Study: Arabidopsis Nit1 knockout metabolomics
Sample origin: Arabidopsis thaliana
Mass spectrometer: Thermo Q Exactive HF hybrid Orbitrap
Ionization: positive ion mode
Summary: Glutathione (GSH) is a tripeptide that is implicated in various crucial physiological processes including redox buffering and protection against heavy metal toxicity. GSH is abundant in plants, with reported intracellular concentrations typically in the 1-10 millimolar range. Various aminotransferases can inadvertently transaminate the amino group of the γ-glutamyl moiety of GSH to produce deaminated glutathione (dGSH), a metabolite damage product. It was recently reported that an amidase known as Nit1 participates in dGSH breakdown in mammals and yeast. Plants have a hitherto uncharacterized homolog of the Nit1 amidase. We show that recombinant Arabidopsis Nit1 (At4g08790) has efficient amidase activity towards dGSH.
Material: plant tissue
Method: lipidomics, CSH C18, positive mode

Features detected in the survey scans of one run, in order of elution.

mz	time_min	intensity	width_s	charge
1027.8471	10.14	1.0e6	4	1
929.7582	10.14	6.4e5	5	1
898.7873	10.15	4.8e6	8	1
903.7427	10.15	1.8e6	5	1
131.1626	10.15	2.5e6	5	-
681.6343	10.17	1.8e6	4	1
214.1021	10.17	1.2e6	6	-
302.1449	10.19	1.6e6	9	-
756.7289	10.19	7.6e5	3	1
686.6461	10.20	3.7e6	4	1
754.7296	10.20	3.2e6	4	-
413.2668	10.20	2.2e6	9	1
1020.7880	10.20	1.2e6	8	-
759.6850	10.20	2.8e6	4	1
719.6930	10.20	4.8e5	4	1
397.3686	10.20	4.8e5	3	1
790.7815	10.22	4.2e6	3	1
150.0269	10.22	3.8e6	4	-
755.7336	10.22	1.7e6	3	-
425.8021	10.22	8.4e5	5	2
999.8146	10.25	1.1e6	4	1
994.8598	10.26	2.6e6	5	1
214.1021	10.26	1.2e6	4	-
924.8026	10.26	1.1e6	4	1
279.1529	10.26	8.6e5	4	1
749.6242	10.26	6.4e5	4	1
814.7452	10.26	5.2e5	4	1
161.1327	10.29	7.7e5	4	-
695.6451	10.30	4.1e6	4	-
173.1556	10.30	1.8e6	4	-
846.7202	10.30	1.2e6	4	-
285.2580	10.30	1.0e6	5	1
173.4064	10.30	9.7e5	4	-
299.2738	10.30	8.9e5	5	1
135.1170	10.30	7.5e5	5	-
1071.9853	10.30	7.4e5	4	1
175.1484	10.30	7.4e5	4	-
147.1171	10.30	6.9e5	5	-
676.6126	10.30	6.7e5	3	-
720.6665	10.30	5.9e5	3	1
